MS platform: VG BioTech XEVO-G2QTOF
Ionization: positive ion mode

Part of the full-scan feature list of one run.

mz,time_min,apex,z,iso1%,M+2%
97.970,0.41,4.2e2,-,-,-
184.987,0.41,3.9e2,-,-,-
139.965,0.41,3.8e2,-,-,-
128.951,0.43,7.5e2,-,-,-
156.967,0.43,3.7e2,-,-,-
184.987,0.44,4.1e2,-,-,-
130.969,0.45,6.6e2,-,-,-
158.005,0.45,4.6e2,-,-,-
117.936,0.46,4.5e2,-,-,-
163.942,0.47,4.9e2,-,-,-
110.020,0.47,3.4e2,-,-,-
97.969,0.48,5.4e2,-,-,-
118.945,0.49,4.3e2,-,-,-
142.962,0.49,4.3e2,-,-,-
96.962,0.49,4.1e2,-,-,-
163.941,0.50,5.3e2,-,-,-
118.941,0.50,3.8e2,-,-,-
159.962,0.51,3.8e2,-,-,-
97.970,0.52,4.2e2,-,-,-
139.964,0.56,4.5e2,-,-,-
142.962,0.57,3.4e2,-,-,-
184.985,0.57,3.3e2,-,-,-
139.966,0.57,4.2e2,-,-,-
118.944,0.57,3.7e2,-,-,-
159.967,0.57,5.4e2,-,-,-
145.930,0.58,4.4e2,-,-,-
145.927,0.59,3.3e2,-,-,-
142.961,0.59,4.5e2,-,-,-
97.969,0.60,4.4e2,-,-,-
184.988,0.60,3.9e2,-,-,-
159.971,0.60,4.6e2,-,-,-
139.962,0.60,3.6e2,-,-,-
118.944,0.62,3.8e2,-,-,-
117.936,0.63,4.4e2,-,-,-
145.931,0.63,3.5e2,-,-,-
182.986,0.63,5.4e2,-,-,-
142.963,0.64,3.5e2,-,-,-
163.942,0.65,5.7e2,-,-,-
171.146,0.66,3.6e2,-,-,-
159.968,0.66,4.0e2,-,-,-
184.988,0.66,5.0e2,-,-,-
135.946,0.67,7.7e2,-,-,-
182.985,0.67,3.7e2,-,-,-
163.941,0.68,4.2e2,-,-,-
143.960,0.68,7.3e2,-,-,-
128.954,0.68,5.3e2,-,-,-
112.114,0.69,5.4e2,-,-,-
344.878,0.70,3.6e2,-,-,-
102.033,0.70,4.2e2,-,-,-
147.171,0.70,3.8e2,-,-,-
398.899,0.70,3.6e2,-,-,-
220.985,0.70,3.7e2,-,-,-
230.890,0.70,3.3e2,-,-,-
216.927,0.71,3.4e2,-,-,-
242.005,0.71,5.8e2,-,-,-
474.835,0.71,4.2e2,-,-,-
234.962,0.71,3.9e2,-,-,-
542.888,0.71,3.3e2,-,-,-
686.808,0.71,5.3e2,-,-,-
129.041,0.71,5.2e2,-,-,-
430.855,0.71,4.3e2,-,-,-
158.012,0.71,4.2e2,-,-,-
401.905,0.71,3.9e2,-,-,-
243.994,0.71,3.3e2,-,-,-
82.538,0.71,6.3e2,-,-,-
286.961,0.71,4.2e2,-,-,-
70.015,0.71,3.4e2,-,-,-
61.008,0.72,6.1e2,-,-,-
240.963,0.72,5.4e2,-,-,-
73.532,0.72,5.1e2,-,-,-
296.942,0.72,4.5e2,-,-,-
171.993,0.72,3.7e2,-,-,-
244.949,0.72,3.5e2,-,-,-
314.957,0.72,3.4e2,-,-,-
413.872,0.72,7.5e2,-,-,-
66.020,0.72,6.6e2,-,-,-
415.875,0.72,6.2e2,-,-,-
528.868,0.72,5.0e2,-,-,-
332.892,0.72,3.5e2,-,-,-
686.819,0.72,7.7e2,1,63,-
541.885,0.72,6.4e2,-,-,-
415.889,0.72,4.8e2,-,-,-
218.912,0.72,7.1e2,-,-,-
543.884,0.72,4.2e2,-,-,-
68.983,0.72,8.4e2,-,-,-
672.832,0.72,5.9e2,-,-,-
269.950,0.72,5.5e2,-,-,-
129.980,0.72,5.0e2,-,-,-
73.533,0.72,8.3e2,-,-,-
416.881,0.72,6.1e2,-,-,-
87.995,0.72,4.8e2,-,-,-
300.907,0.72,4.4e2,-,-,-
530.862,0.72,3.9e2,-,-,-
524.903,0.72,3.5e2,-,-,-
402.897,0.72,3.4e2,-,-,-
285.930,0.72,3.4e2,-,-,-
82.015,0.73,6.1e2,-,-,-
588.817,0.73,6.0e2,-,-,-
512.888,0.73,5.0e2,-,-,-
410.924,0.73,7.5e2,-,-,-
